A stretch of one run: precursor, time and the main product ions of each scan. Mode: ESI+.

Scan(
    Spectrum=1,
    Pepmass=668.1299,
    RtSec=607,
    Mz=[87.0424, 115.0732, 117.0905, 157.1238, 186.1237, 215.1449, 244.1651, 247.8264, 267.1747, 273.1862, 305.8730, 325.2151, 363.9152, 389.2530, 409.2656, 438.2872, 447.2923, 467.3083, 496.3319, 505.3336, 563.3759, 564.3774, 621.4188, 622.4236, 665.8042, 666.1348, 666.4840, 668.1246],
    rel=[3, 3, 7, 3, 3, 3, 4, 4, 6, 4, 6, 4, 4, 4, 5, 5, 8, 5, 4, 3, 3, 3, 3, 3, 6, 8, 5, 100]
)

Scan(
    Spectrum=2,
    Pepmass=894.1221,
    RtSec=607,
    Mz=[80.0354, 99.0783, 101.0954, 117.0918, 157.1181, 175.1284, 273.2141, 301.8622, 344.8991, 365.1346, 387.2545, 441.6530, 495.2041, 512.2093, 540.2270, 723.5331, 841.5701, 841.9150, 842.2514, 845.5367, 858.5774, 889.9711, 890.6669, 891.1376, 891.5806, 891.6423, 892.1484, 894.1243],
    rel=[6, 7, 5, 9, 7, 8, 5, 5, 6, 6, 8, 8, 7, 6, 9, 19, 7, 9, 12, 8, 7, 6, 9, 26, 6, 22, 12, 100]
)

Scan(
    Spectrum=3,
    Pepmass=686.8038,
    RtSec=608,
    Mz=[117.0896, 157.1258, 175.1303, 215.1457, 228.8148, 235.1637, 317.1879, 380.2426, 385.2316, 389.2476, 401.2285, 401.2739, 403.2383, 404.2474, 429.2935, 495.8071, 563.3790, 619.4039, 667.7934, 683.5132, 683.5578, 684.4153, 684.4581, 684.5315, 685.1406, 686.7982],
    rel=[20, 9, 15, 9, 8, 7, 7, 8, 7, 8, 8, 7, 17, 11, 9, 9, 10, 7, 27, 6, 7, 10, 18, 7, 8, 100]
)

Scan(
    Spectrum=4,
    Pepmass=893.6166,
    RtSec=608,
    Mz=[99.0785, 101.0719, 117.0951, 157.1243, 178.1214, 193.1165, 203.1425, 227.1270, 231.1552, 273.1776, 447.3343, 497.8539, 503.3271, 510.3497, 539.2414, 721.6420, 723.5299, 812.6162, 841.9218, 843.0582, 889.6305, 889.9787, 890.1161, 890.6392, 891.0579, 891.1489, 891.6484, 893.6239],
    rel=[7, 6, 7, 8, 6, 8, 6, 6, 6, 5, 5, 5, 5, 5, 8, 8, 7, 7, 7, 5, 6, 5, 6, 8, 5, 12, 33, 100]
)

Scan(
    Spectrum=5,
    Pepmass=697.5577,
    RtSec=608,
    Mz=[87.0429, 103.0935, 117.0870, 149.0939, 166.9508, 237.1687, 261.1714, 267.1733, 337.0700, 337.1037, 387.2449, 417.2497, 449.2717, 467.3149, 496.3224, 525.8374, 667.7661, 694.5154, 694.5690, 694.8978, 694.9748, 695.2209, 695.4453, 695.5188, 695.6265, 695.8148, 695.9847, 697.5610],
    rel=[5, 3, 5, 7, 4, 5, 3, 4, 3, 3, 3, 4, 3, 4, 3, 4, 4, 3, 5, 3, 4, 10, 6, 9, 5, 5, 7, 100]
)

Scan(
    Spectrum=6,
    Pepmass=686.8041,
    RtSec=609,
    Mz=[104.0707, 117.0931, 131.0835, 157.1202, 175.1278, 233.1748, 251.1887, 285.8495, 329.1900, 385.2400, 403.2481, 404.2433, 496.3263, 505.3399, 583.3907, 603.4102, 667.4596, 668.1301, 683.4396, 683.5033, 683.5414, 684.1878, 684.4868, 684.8198, 685.1493, 686.8047],
    rel=[6, 14, 5, 5, 6, 14, 5, 9, 5, 6, 6, 5, 5, 5, 5, 6, 17, 5, 7, 6, 6, 6, 8, 10, 20, 100]
)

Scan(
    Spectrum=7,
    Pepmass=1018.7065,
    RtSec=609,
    Mz=[81.0308, 87.0419, 115.0766, 351.9736, 365.1492, 390.2610, 398.7980, 488.3427, 505.3374, 737.5667, 791.6251, 793.5312, 795.5690, 853.5809, 931.1274, 989.6655, 990.1851, 990.6948, 991.1822, 995.1976, 1015.2190, 1015.6929, 1016.2285, 1016.6106, 1016.7333, 1016.7837, 1017.1179, 1018.7064],
    rel=[5, 6, 7, 4, 4, 4, 5, 4, 5, 5, 5, 4, 5, 4, 5, 6, 5, 4, 5, 5, 8, 10, 12, 5, 7, 10, 4, 100]
)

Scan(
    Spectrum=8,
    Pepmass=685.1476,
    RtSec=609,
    Mz=[81.0667, 117.0916, 186.1178, 219.1902, 243.1537, 249.0623, 291.2158, 325.1977, 342.7136, 389.2563, 409.2790, 437.2871, 503.3085, 554.3734, 562.3543, 563.3726, 676.5493, 681.5516, 682.5595, 682.6125, 683.4686, 683.5341, 683.6099, 685.1556],
    rel=[42, 100, 52, 37, 33, 39, 37, 38, 33, 40, 37, 91, 32, 44, 32, 39, 43, 60, 38, 42, 69, 54, 39, 38]
)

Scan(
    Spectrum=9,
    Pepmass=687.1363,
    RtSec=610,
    Mz=[81.0304, 99.0805, 101.0944, 157.1174, 175.1321, 233.1743, 247.8291, 274.8897, 341.1903, 382.0573, 403.2481, 421.3072, 466.8044, 495.3188, 525.3558, 603.3978, 621.4181, 667.4565, 667.7932, 668.1373, 679.4634, 684.1592, 684.4795, 684.8158, 685.1425, 685.3570, 685.4348, 687.1421],
    rel=[7, 13, 6, 9, 6, 7, 6, 6, 7, 5, 6, 5, 8, 7, 5, 8, 7, 12, 10, 5, 5, 5, 11, 7, 14, 6, 36, 100]
)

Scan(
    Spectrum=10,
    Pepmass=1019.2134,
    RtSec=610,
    Mz=[87.0446, 186.1231, 200.1202, 337.0947, 389.2462, 445.2776, 447.2914, 503.3160, 505.3358, 542.0123, 547.3589, 554.3686, 677.4473, 796.5480, 959.5021, 989.6766, 990.2105, 990.6699, 1015.2209, 1015.7182, 1016.1552, 1016.2304, 1016.5363, 1016.7310, 1017.0223, 1017.2320, 1017.6999, 1019.2121],
    rel=[3, 5, 3, 3, 6, 3, 3, 3, 6, 3, 3, 3, 3, 5, 3, 7, 5, 4, 6, 9, 5, 16, 3, 21, 3, 12, 55, 100]
)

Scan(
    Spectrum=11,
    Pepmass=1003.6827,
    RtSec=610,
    Mz=[87.0430, 117.0883, 119.0983, 175.1287, 203.1322, 215.1481, 215.1706, 297.1003, 302.2108, 380.2666, 535.3337, 563.3745, 669.4699, 677.4505, 737.4786, 737.5507, 793.5333, 795.5176, 854.5859, 913.6230, 980.6837, 981.1833, 982.2006, 999.6880, 1001.2166, 1001.5438, 1001.7181, 1003.6853],
    rel=[15, 18, 8, 10, 8, 14, 8, 11, 9, 10, 8, 16, 8, 13, 8, 9, 9, 9, 11, 9, 12, 12, 8, 15, 17, 14, 44, 100]
)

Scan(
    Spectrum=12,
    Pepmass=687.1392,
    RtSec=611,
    Mz=[81.0291, 87.0425, 117.0905, 186.1216, 247.1531, 247.8264, 273.6963, 305.8746, 389.2529, 467.3103, 467.8009, 554.3677, 563.3717, 667.7943, 679.4816, 680.4586, 683.5481, 684.4732, 684.5144, 685.1490, 685.4359, 685.4892, 685.6353, 687.1379],
    rel=[5, 8, 7, 13, 9, 5, 5, 5, 15, 5, 5, 5, 7, 5, 8, 5, 5, 5, 7, 10, 49, 11, 5, 100]
)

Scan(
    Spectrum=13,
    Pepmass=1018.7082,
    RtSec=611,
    Mz=[117.0952, 175.1270, 186.1241, 255.1560, 272.1833, 313.1961, 561.3560, 621.4195, 679.4613, 737.5098, 777.5211, 795.5178, 853.5784, 970.6694, 989.6754, 990.1851, 994.6758, 995.1960, 1007.2375, 1015.2180, 1015.3739, 1015.6862, 1015.7373, 1016.2131, 1016.7382, 1016.8117, 1017.1652, 1018.7077],
    rel=[2, 3, 3, 3, 4, 2, 2, 3, 3, 4, 2, 2, 4, 2, 3, 2, 2, 3, 2, 5, 2, 4, 6, 11, 20, 2, 3, 100]
)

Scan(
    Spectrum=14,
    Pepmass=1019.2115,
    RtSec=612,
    Mz=[87.0406, 101.0970, 115.0740, 157.1207, 389.2517, 505.3279, 563.3721, 621.4130, 679.4658, 737.5007, 795.5554, 796.5358, 853.5944, 908.6451, 930.6122, 965.6553, 969.6566, 995.1752, 1015.2201, 1015.6974, 1015.7413, 1016.2328, 1016.3884, 1016.7261, 1017.2595, 1017.5623, 1017.6979, 1019.2093],
    rel=[3, 3, 3, 2, 4, 2, 3, 4, 3, 2, 4, 3, 2, 2, 2, 3, 3, 3, 6, 5, 4, 17, 2, 21, 5, 3, 44, 100]
)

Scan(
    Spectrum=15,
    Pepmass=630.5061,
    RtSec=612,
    Mz=[90.9758, 99.0809, 157.1199, 193.1315, 224.0347, 233.1801, 271.1654, 298.9854, 319.1951, 326.2051, 347.2199, 482.2603, 562.5151, 562.6012, 563.5192, 564.1802, 564.5204, 576.3413, 585.4047, 585.4997, 611.4667, 627.4478, 627.4720, 627.5358, 628.1140, 628.5018, 628.7554, 628.8218],
    rel=[7, 5, 4, 5, 4, 5, 6, 4, 10, 4, 6, 4, 100, 4, 50, 4, 14, 4, 4, 6, 5, 6, 6, 5, 5, 6, 9, 6]
)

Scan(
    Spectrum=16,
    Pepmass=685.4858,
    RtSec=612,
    Mz=[81.0298, 87.0406, 99.0800, 101.0981, 157.1006, 157.1198, 175.1292, 186.1216, 233.1776, 273.1900, 287.1891, 305.8736, 323.9003, 325.2202, 389.2504, 429.2794, 438.2939, 447.2898, 467.3053, 496.8178, 505.3282, 582.3873, 621.4086, 679.4575, 682.4440, 683.5181, 683.9566],
    rel=[78, 63, 84, 49, 49, 81, 88, 100, 75, 81, 74, 84, 57, 59, 59, 59, 70, 76, 94, 67, 80, 50, 70, 68, 58, 92, 50]
)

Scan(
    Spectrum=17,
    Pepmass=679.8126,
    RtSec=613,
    Mz=[81.0286, 87.0428, 99.0791, 115.0717, 175.1317, 186.1240, 244.1671, 247.8279, 273.1875, 286.8625, 325.2174, 337.1046, 338.1081, 365.1339, 366.1367, 367.1459, 380.2509, 389.2534, 409.2700, 438.2876, 603.4059, 676.4517, 676.7876, 677.1179, 677.4155, 677.4447, 677.7935, 678.1470],
    rel=[4, 5, 4, 4, 6, 4, 4, 4, 4, 4, 3, 37, 10, 100, 16, 3, 3, 4, 6, 3, 3, 5, 10, 12, 19, 17, 3, 3]
)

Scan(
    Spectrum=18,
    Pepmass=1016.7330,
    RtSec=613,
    Mz=[87.0424, 99.0771, 101.0956, 157.1205, 177.1180, 215.1441, 233.1768, 243.1358, 261.1645, 389.2515, 429.2768, 488.3167, 563.3799, 621.4254, 677.4341, 679.4741, 735.4779, 737.5001, 796.5467, 853.5815, 911.6282, 967.1556, 994.6682, 995.1896, 1013.2032, 1013.7401, 1015.2219, 1016.7208],
    rel=[29, 13, 14, 15, 11, 13, 13, 11, 15, 16, 15, 11, 16, 22, 11, 11, 11, 16, 12, 13, 14, 14, 15, 21, 16, 20, 49, 100]
)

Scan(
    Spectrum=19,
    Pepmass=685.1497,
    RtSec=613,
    Mz=[81.0288, 87.0428, 99.0804, 115.0745, 117.0903, 215.1487, 233.1721, 244.1659, 247.8384, 305.8755, 380.2484, 389.2458, 447.2977, 505.3394, 563.3804, 621.4163, 679.4639, 683.4295, 685.1466],
    rel=[36, 50, 39, 31, 100, 27, 33, 40, 33, 27, 59, 53, 26, 40, 68, 65, 83, 33, 83]
)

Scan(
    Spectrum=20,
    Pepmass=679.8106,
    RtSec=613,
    Mz=[81.0294, 87.0442, 117.0896, 175.1344, 247.8353, 267.1775, 302.2120, 337.1042, 338.1079, 365.1347, 366.1349, 367.1456, 389.2482, 409.2651, 429.2888, 438.7730, 447.2957, 524.3393, 525.8577, 621.4172, 631.3994, 676.4670, 676.7913, 677.1174, 677.4123, 677.4695, 677.7992, 678.1302],
    rel=[3, 4, 8, 6, 4, 4, 5, 51, 10, 100, 21, 3, 3, 6, 4, 4, 5, 4, 3, 4, 4, 3, 13, 15, 19, 9, 6, 3]
)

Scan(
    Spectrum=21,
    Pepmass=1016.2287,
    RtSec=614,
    Mz=[87.0419, 99.0816, 157.1223, 175.1322, 186.1206, 203.1308, 255.1531, 447.2972, 505.3397, 563.3618, 621.4191, 679.4584, 737.5063, 738.4829, 795.5457, 797.5460, 853.5795, 854.5805, 911.6199, 969.6612, 994.6788, 995.1637, 1011.6816, 1012.6744, 1013.2185, 1013.7295, 1014.2499, 1016.2299],
    rel=[24, 11, 9, 18, 9, 9, 11, 13, 11, 17, 17, 24, 27, 11, 12, 9, 17, 9, 21, 16, 26, 19, 9, 11, 21, 18, 19, 100]
)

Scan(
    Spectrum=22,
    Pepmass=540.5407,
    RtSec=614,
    Mz=[95.0797, 107.0869, 121.1018, 219.1167, 254.2786, 256.2589, 257.2653, 266.2803, 273.1806, 282.2765, 284.2925, 285.3034, 287.1953, 299.3038, 302.3031, 355.1270, 515.9708, 520.5067, 522.4376, 522.5229, 523.5323, 537.2171, 537.2512, 537.3546, 537.5363, 538.2567, 538.5149, 540.5346],
    rel=[5, 5, 5, 4, 6, 20, 6, 13, 6, 23, 29, 7, 16, 9, 13, 4, 5, 6, 7, 89, 30, 7, 7, 5, 12, 8, 8, 100]
)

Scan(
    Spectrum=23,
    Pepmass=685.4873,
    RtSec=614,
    Mz=[81.0296, 87.0428, 99.0781, 117.0901, 175.1307, 186.1235, 215.1446, 233.1746, 248.1622, 267.1794, 305.8676, 331.2144, 389.2518, 409.2637, 429.2882, 438.2918, 447.2986, 467.3079, 496.3287, 505.3354, 554.3728, 563.3796, 621.4175, 677.4482, 679.4671, 680.4727, 683.4929, 685.4886],
    rel=[43, 33, 38, 100, 28, 33, 27, 41, 33, 68, 26, 26, 51, 24, 32, 54, 28, 30, 34, 33, 28, 59, 29, 22, 49, 43, 24, 62]
)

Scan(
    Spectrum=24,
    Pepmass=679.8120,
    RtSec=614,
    Mz=[81.0315, 87.0439, 117.0899, 175.1327, 186.1255, 215.1452, 233.1747, 267.1786, 305.8739, 331.2211, 337.1053, 338.1094, 365.1353, 366.1392, 367.1483, 389.2527, 409.2657, 447.2904, 467.8096, 496.8283, 505.3333, 563.3710, 621.4161, 661.4553, 676.7903, 677.1229, 677.4167, 677.7904],
    rel=[5, 9, 9, 10, 8, 5, 5, 7, 4, 5, 59, 12, 100, 27, 6, 6, 5, 6, 9, 5, 4, 7, 8, 4, 12, 16, 18, 5]
)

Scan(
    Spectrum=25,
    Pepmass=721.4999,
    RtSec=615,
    Mz=[81.0294, 87.0427, 101.0702, 215.1622, 301.2079, 322.2284, 365.1303, 402.2466, 419.2528, 420.2493, 565.0444, 653.5327, 654.4329, 667.7910, 673.5906, 675.3888, 675.4887, 676.4969, 677.4905, 685.3684, 685.4338, 686.4791, 706.4987, 718.5296, 718.5801, 719.4866, 719.5865, 719.8290],
    rel=[8, 14, 7, 8, 8, 7, 8, 6, 36, 8, 7, 5, 5, 5, 6, 9, 100, 82, 11, 6, 21, 6, 6, 7, 8, 15, 6, 9]
)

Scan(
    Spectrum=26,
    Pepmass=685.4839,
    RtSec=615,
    Mz=[81.0307, 87.0415, 117.0889, 175.1321, 186.1211, 215.1432, 233.1714, 244.1659, 247.8264, 267.1786, 273.1868, 286.8618, 305.8719, 325.2184, 380.2432, 387.2359, 389.2548, 409.2683, 447.2898, 496.3354, 505.3303, 525.8574, 554.3691, 563.3756, 583.3965, 621.4188, 622.4183, 679.4731],
    rel=[79, 86, 94, 100, 65, 80, 44, 47, 84, 44, 76, 43, 57, 77, 44, 50, 68, 62, 73, 71, 83, 44, 42, 72, 43, 54, 41, 63]
)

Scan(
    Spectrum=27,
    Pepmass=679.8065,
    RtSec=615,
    Mz=[81.0281, 87.0418, 101.0943, 117.0909, 175.1315, 186.1231, 215.1444, 233.1732, 244.1661, 247.8304, 267.1761, 337.1041, 338.1062, 365.1363, 366.1389, 447.2932, 467.3052, 487.3254, 495.2614, 505.3367, 607.4005, 631.4041, 663.4563, 676.7859, 677.1247, 677.4058, 677.4480, 677.7913],
    rel=[4, 6, 5, 7, 7, 6, 6, 8, 6, 4, 5, 50, 11, 100, 23, 7, 6, 6, 4, 6, 5, 5, 8, 12, 8, 20, 10, 4]
)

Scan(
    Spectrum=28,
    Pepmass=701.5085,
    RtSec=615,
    Mz=[117.0892, 125.1292, 185.1173, 198.1203, 302.7153, 327.2209, 365.1417, 403.2432, 419.2534, 420.2541, 421.2518, 422.2805, 545.3642, 562.5114, 588.5352, 661.5063, 669.4315, 676.7999, 697.5558, 697.9827, 698.4499, 698.5450, 698.6276, 698.9572, 699.4733, 699.5739, 699.9706, 701.5079],
    rel=[6, 2, 2, 3, 2, 7, 7, 4, 26, 7, 5, 2, 3, 2, 2, 3, 3, 3, 6, 3, 26, 10, 3, 14, 30, 6, 23, 100]
)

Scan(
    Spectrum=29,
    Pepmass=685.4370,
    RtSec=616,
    Mz=[81.0302, 87.0417, 99.0790, 117.0894, 157.1187, 175.1328, 215.1442, 233.1736, 244.1666, 247.8295, 267.1783, 273.1874, 286.8605, 302.2066, 305.8730, 325.2181, 380.2467, 389.2499, 409.2671, 438.2877, 447.2897, 467.3077, 467.8162, 505.3373, 621.4156, 679.4625, 683.4830, 685.4365],
    rel=[3, 3, 3, 4, 2, 3, 3, 2, 2, 2, 4, 2, 2, 2, 2, 2, 2, 2, 2, 2, 2, 2, 2, 3, 3, 4, 2, 100]
)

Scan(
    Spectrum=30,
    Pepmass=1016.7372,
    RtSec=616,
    Mz=[87.0437, 99.0785, 101.0952, 117.0915, 175.1357, 233.1738, 389.2538, 447.2951, 505.3381, 563.3692, 621.4174, 622.4313, 679.4615, 737.5062, 738.5083, 795.5490, 796.5507, 853.5897, 854.5978, 911.6343, 913.6364, 969.6714, 994.6820, 995.1786, 1013.7479, 1014.2570, 1015.2145, 1016.7311],
    rel=[25, 20, 7, 13, 16, 11, 13, 7, 24, 9, 20, 9, 25, 24, 8, 16, 13, 24, 9, 10, 8, 11, 13, 10, 11, 8, 38, 100]
)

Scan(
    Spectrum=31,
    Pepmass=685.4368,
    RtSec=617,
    Mz=[81.0289, 87.0423, 99.0797, 101.0942, 117.0897, 175.1320, 186.1238, 215.1465, 233.1727, 247.8296, 267.1764, 286.8597, 305.8713, 306.2085, 325.2195, 363.9138, 409.2691, 438.2870, 447.2879, 467.3080, 505.3300, 563.3827, 621.4216, 664.4532, 665.4655, 679.4620, 680.4693, 685.4369],
    rel=[1, 1, 1, 1, 2, 1, 1, 1, 1, 1, 1, 1, 1, 1, 1, 1, 1, 1, 1, 1, 1, 1, 1, 1, 1, 1, 1, 100]
)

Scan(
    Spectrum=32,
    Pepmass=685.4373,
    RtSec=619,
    Mz=[81.0295, 87.0429, 99.0794, 117.0904, 157.1194, 175.1343, 186.1242, 215.1441, 233.1763, 244.1673, 247.8303, 267.1779, 273.1881, 286.8592, 302.2083, 305.8712, 380.2423, 389.2503, 409.2659, 438.2891, 447.2967, 467.3090, 505.3358, 563.3775, 621.4215, 665.4611, 679.4630, 685.4374],
    rel=[1, 1, 1, 1, 1, 1, 1, 1, 1, 1, 1, 1, 1, 1, 1, 1, 1, 1, 1, 1, 1, 1, 1, 1, 1, 1, 2, 100]
)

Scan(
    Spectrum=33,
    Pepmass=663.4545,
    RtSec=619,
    Mz=[115.0757, 175.1273, 244.1620, 251.0518, 252.0507, 307.1091, 327.0807, 328.0837, 363.1709, 365.1357, 383.1416, 384.1410, 439.2047, 440.2088, 441.2115, 495.2672, 496.2689, 496.3204, 497.2673, 551.2723, 551.3312, 552.3306, 607.3906, 608.3969, 661.4410, 661.4799, 661.5314, 663.4559],
    rel=[4, 4, 3, 8, 5, 6, 24, 7, 7, 3, 29, 8, 34, 15, 3, 80, 29, 3, 5, 4, 49, 16, 30, 21, 9, 4, 6, 100]
)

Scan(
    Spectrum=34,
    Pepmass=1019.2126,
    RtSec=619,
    Mz=[87.0425, 99.0802, 117.0892, 157.1213, 175.1317, 371.2461, 389.2477, 447.2959, 563.3758, 621.4119, 679.4590, 737.5051, 738.5005, 795.5463, 796.5494, 853.5842, 854.6093, 911.6321, 969.6886, 994.6844, 995.1733, 1015.2104, 1015.7158, 1016.2307, 1016.7352, 1017.2346, 1017.6865, 1019.2146],
    rel=[1, 1, 1, 1, 1, 1, 1, 1, 2, 1, 2, 2, 1, 2, 1, 2, 1, 2, 1, 1, 1, 2, 3, 8, 12, 7, 18, 100]
)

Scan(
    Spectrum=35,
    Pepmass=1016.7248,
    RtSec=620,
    Mz=[87.0434, 99.0795, 117.0882, 175.1329, 389.2577, 447.2887, 505.3311, 563.3696, 621.4246, 679.4567, 737.5049, 738.4919, 795.5480, 796.5472, 797.5461, 853.5872, 854.5876, 911.6326, 912.6292, 969.6813, 970.6734, 994.6813, 995.1767, 1013.7485, 1014.2473, 1014.7589, 1015.2072, 1016.7372],
    rel=[18, 13, 19, 10, 13, 17, 10, 19, 18, 23, 27, 12, 19, 8, 8, 20, 12, 19, 8, 11, 8, 13, 13, 14, 10, 8, 38, 100]
)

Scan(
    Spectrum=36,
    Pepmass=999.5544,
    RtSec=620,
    Mz=[87.0452, 337.1039, 337.1863, 338.1082, 339.1066, 341.2248, 685.4374, 686.4413, 687.4446, 996.6783, 997.6711],
    rel=[1, 100, 1, 20, 3, 1, 16, 9, 2, 2, 1]
)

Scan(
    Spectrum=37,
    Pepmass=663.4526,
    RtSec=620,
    Mz=[87.0417, 186.1268, 200.1169, 251.0507, 267.1178, 269.7108, 307.1078, 327.0750, 365.1264, 380.2507, 383.1413, 384.1421, 439.2024, 440.2170, 441.2129, 495.2664, 496.2701, 497.2759, 505.3314, 551.3278, 552.3333, 607.3984, 608.3902, 609.4041, 661.4516, 661.5309, 661.5477, 663.4562],
    rel=[11, 7, 8, 8, 8, 5, 5, 18, 6, 6, 43, 18, 42, 14, 6, 89, 26, 10, 7, 75, 18, 25, 14, 9, 14, 5, 7, 100]
)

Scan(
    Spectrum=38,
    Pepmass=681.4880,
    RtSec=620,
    Mz=[81.0294, 87.0424, 117.0894, 175.1339, 215.1454, 233.1741, 244.1656, 247.8311, 267.1753, 337.1033, 365.1361, 366.1408, 380.2440, 389.2539, 409.2653, 438.2892, 439.2026, 447.2922, 467.3148, 495.2672, 496.3289, 505.3325, 551.3301, 607.3887, 621.4131, 663.4542, 664.4595, 679.4575],
    rel=[22, 21, 38, 25, 23, 30, 25, 31, 22, 42, 100, 21, 22, 30, 23, 26, 35, 33, 28, 42, 23, 23, 33, 39, 43, 71, 29, 35]
)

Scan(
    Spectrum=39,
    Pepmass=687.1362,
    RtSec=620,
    Mz=[99.0797, 117.0905, 157.1210, 175.1318, 186.1237, 215.1453, 233.1741, 247.8306, 267.1783, 273.1870, 305.8693, 306.2064, 325.2183, 363.9135, 389.2517, 409.2678, 438.2901, 447.2927, 467.3103, 467.8111, 505.3364, 563.3751, 621.4200, 679.4645, 680.4677, 685.1515, 685.4360, 687.1378],
    rel=[2, 3, 2, 1, 2, 2, 1, 3, 3, 1, 3, 1, 2, 1, 2, 2, 2, 2, 2, 2, 2, 2, 2, 3, 1, 6, 77, 100]
)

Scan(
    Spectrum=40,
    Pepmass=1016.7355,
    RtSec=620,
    Mz=[87.0431, 99.0789, 117.0917, 159.1381, 355.2859, 389.2517, 447.2878, 448.2921, 505.3343, 563.3729, 621.4155, 679.4624, 737.5045, 738.5102, 795.5416, 796.5505, 853.5887, 854.5684, 911.6278, 912.6235, 969.6758, 994.6770, 995.6780, 1013.7358, 1014.2529, 1014.7677, 1015.2092, 1016.7361],
    rel=[9, 8, 10, 6, 5, 8, 9, 5, 16, 12, 18, 21, 17, 7, 27, 14, 19, 9, 10, 8, 10, 12, 5, 6, 8, 7, 19, 100]
)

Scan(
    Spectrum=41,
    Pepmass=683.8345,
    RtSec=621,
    Mz=[81.0289, 101.0958, 117.0897, 175.1314, 186.1230, 247.8299, 267.1775, 273.1865, 305.8723, 380.2421, 389.2527, 409.2661, 438.2888, 438.7885, 439.2023, 447.2933, 467.3111, 495.2661, 496.3289, 505.3336, 525.3520, 551.3276, 563.3792, 621.4108, 663.4518, 664.4562, 679.4649, 680.4617],
    rel=[49, 45, 73, 47, 64, 44, 58, 56, 53, 50, 68, 61, 79, 47, 71, 79, 85, 80, 50, 75, 49, 54, 79, 71, 88, 60, 100, 58]
)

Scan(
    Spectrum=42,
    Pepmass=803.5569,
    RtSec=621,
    Mz=[101.0984, 115.0759, 157.1232, 247.8352, 302.2100, 389.2542, 409.2587, 438.2934, 447.2926, 467.8147, 497.3404, 583.3980, 583.8932, 641.4439, 737.4951, 737.5411, 795.5457, 796.2365, 799.6434, 800.0384, 800.5530, 800.8976, 801.0661, 801.1736, 801.2264, 801.5723, 801.9062, 803.5558],
    rel=[6, 5, 9, 7, 7, 7, 4, 10, 6, 6, 5, 7, 5, 6, 5, 5, 6, 5, 5, 5, 16, 14, 7, 5, 34, 38, 18, 100]
)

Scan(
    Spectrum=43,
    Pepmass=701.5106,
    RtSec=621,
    Mz=[117.0970, 310.2128, 326.2410, 365.1395, 379.8782, 385.2408, 419.1909, 419.2538, 420.2470, 437.2257, 445.2953, 476.3048, 621.3939, 676.4626, 680.4687, 686.8008, 697.5289, 698.4637, 698.5505, 698.9608, 699.1525, 699.4758, 699.5656, 699.9764, 701.5096],
    rel=[9, 5, 6, 7, 5, 5, 5, 44, 9, 5, 5, 5, 5, 6, 5, 9, 5, 25, 8, 52, 4, 72, 9, 30, 100]
)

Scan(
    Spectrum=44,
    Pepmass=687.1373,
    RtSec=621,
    Mz=[87.0429, 99.0784, 101.0943, 117.0894, 157.1191, 186.1229, 215.1434, 233.1743, 247.8289, 267.1766, 273.1855, 305.8739, 325.2202, 380.2453, 389.2513, 409.2698, 438.2866, 447.2925, 467.3053, 496.3259, 505.3335, 563.3781, 621.4172, 679.4637, 680.4624, 685.1516, 685.4353, 687.1377],
    rel=[2, 3, 1, 3, 1, 2, 2, 1, 3, 3, 2, 1, 2, 1, 2, 1, 2, 2, 2, 1, 2, 1, 2, 3, 2, 5, 55, 100]
)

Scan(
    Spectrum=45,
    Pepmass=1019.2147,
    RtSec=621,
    Mz=[87.0434, 115.0767, 117.0922, 175.1324, 389.2569, 447.2908, 505.3338, 563.3741, 564.3771, 621.4161, 622.4219, 679.4535, 680.4645, 737.5010, 738.5007, 795.5461, 853.5825, 911.6333, 969.6613, 994.6924, 1015.2309, 1015.7234, 1016.2287, 1016.7336, 1017.2282, 1017.3342, 1017.6855, 1019.2111],
    rel=[1, 1, 1, 1, 1, 1, 2, 1, 1, 2, 1, 3, 1, 2, 1, 3, 2, 2, 1, 1, 1, 2, 10, 10, 6, 1, 10, 100]
)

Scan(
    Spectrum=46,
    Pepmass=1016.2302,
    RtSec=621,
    Mz=[87.0421, 99.0791, 117.0890, 175.1299, 233.1758, 331.2097, 389.2512, 447.2940, 505.3342, 563.3723, 621.4186, 679.4619, 680.4689, 701.4993, 737.5042, 738.5070, 795.5489, 796.5449, 853.5836, 854.5876, 911.6309, 912.6340, 969.6650, 970.6643, 995.1882, 1013.7548, 1014.2569, 1016.2303],
    rel=[30, 10, 7, 8, 9, 7, 17, 16, 26, 20, 20, 24, 7, 6, 25, 14, 24, 9, 21, 8, 18, 11, 17, 9, 7, 9, 9, 100]
)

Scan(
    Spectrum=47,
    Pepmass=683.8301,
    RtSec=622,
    Mz=[99.0783, 117.0896, 175.1337, 233.1745, 247.8303, 248.1638, 267.1760, 286.8602, 305.8693, 325.2196, 365.1324, 366.1389, 389.2520, 409.2645, 438.2856, 447.2922, 467.3108, 467.8111, 496.3316, 505.3409, 525.3544, 551.3223, 563.3743, 607.3918, 621.4186, 663.4524, 664.4546, 679.4630],
    rel=[48, 77, 63, 40, 50, 38, 76, 53, 72, 50, 48, 42, 73, 45, 76, 88, 75, 39, 39, 72, 43, 38, 73, 38, 67, 66, 59, 100]
)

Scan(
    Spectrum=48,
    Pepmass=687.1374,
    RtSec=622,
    Mz=[81.0304, 99.0787, 117.0893, 157.1190, 175.1319, 186.1234, 215.1458, 233.1748, 247.8293, 267.1776, 273.1865, 305.8710, 306.2060, 325.2167, 389.2505, 409.2662, 438.2863, 447.2921, 467.3073, 496.3329, 505.3360, 563.3768, 621.4199, 679.4647, 680.4662, 685.1528, 685.4354, 687.1381],
    rel=[1, 2, 2, 1, 2, 2, 2, 1, 2, 2, 2, 2, 1, 2, 2, 1, 2, 2, 2, 1, 1, 2, 2, 4, 2, 4, 38, 100]
)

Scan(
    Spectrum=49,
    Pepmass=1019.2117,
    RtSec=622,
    Mz=[99.0807, 117.0916, 175.1348, 447.2932, 505.3335, 563.3695, 564.3831, 621.4161, 622.4160, 679.4564, 680.4576, 737.5065, 738.5006, 795.5417, 853.5929, 854.5957, 911.6270, 912.6214, 969.6639, 970.6716, 995.1803, 1015.2115, 1015.7090, 1016.2336, 1016.7380, 1017.2388, 1017.6850, 1019.2115],
    rel=[1, 1, 1, 2, 1, 1, 1, 1, 1, 3, 1, 2, 1, 3, 2, 1, 1, 1, 1, 1, 1, 2, 2, 10, 14, 9, 8, 100]
)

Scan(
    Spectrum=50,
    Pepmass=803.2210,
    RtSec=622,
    Mz=[87.0422, 175.1318, 273.1790, 313.2003, 409.2767, 438.2922, 447.2982, 467.3049, 487.3081, 496.3324, 505.3305, 506.3427, 554.8668, 563.3790, 621.4107, 641.4329, 687.1365, 735.4957, 737.4931, 737.5568, 795.5401, 799.5970, 800.5384, 800.5966, 800.8840, 801.2286, 801.5657, 803.2202],
    rel=[6, 4, 4, 4, 3, 6, 5, 3, 5, 4, 4, 3, 3, 4, 3, 3, 4, 3, 4, 3, 3, 6, 10, 5, 5, 23, 26, 100]
)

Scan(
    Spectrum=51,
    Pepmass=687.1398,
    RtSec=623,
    Mz=[81.0296, 87.0424, 99.0794, 117.0898, 157.1212, 186.1246, 215.1436, 233.1753, 244.1649, 247.8300, 267.1768, 273.1863, 305.8687, 325.2216, 389.2504, 409.2684, 438.2858, 447.2919, 467.3106, 496.3294, 505.3355, 525.3500, 563.3828, 621.4140, 679.4637, 685.1525, 685.4366, 687.1383],
    rel=[2, 2, 2, 2, 2, 2, 2, 2, 2, 2, 2, 2, 2, 2, 2, 2, 2, 2, 2, 2, 2, 2, 2, 2, 4, 6, 37, 100]
)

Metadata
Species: Homo sapiens
MS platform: maXis
This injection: material: feces
Project: Danone fermentation study
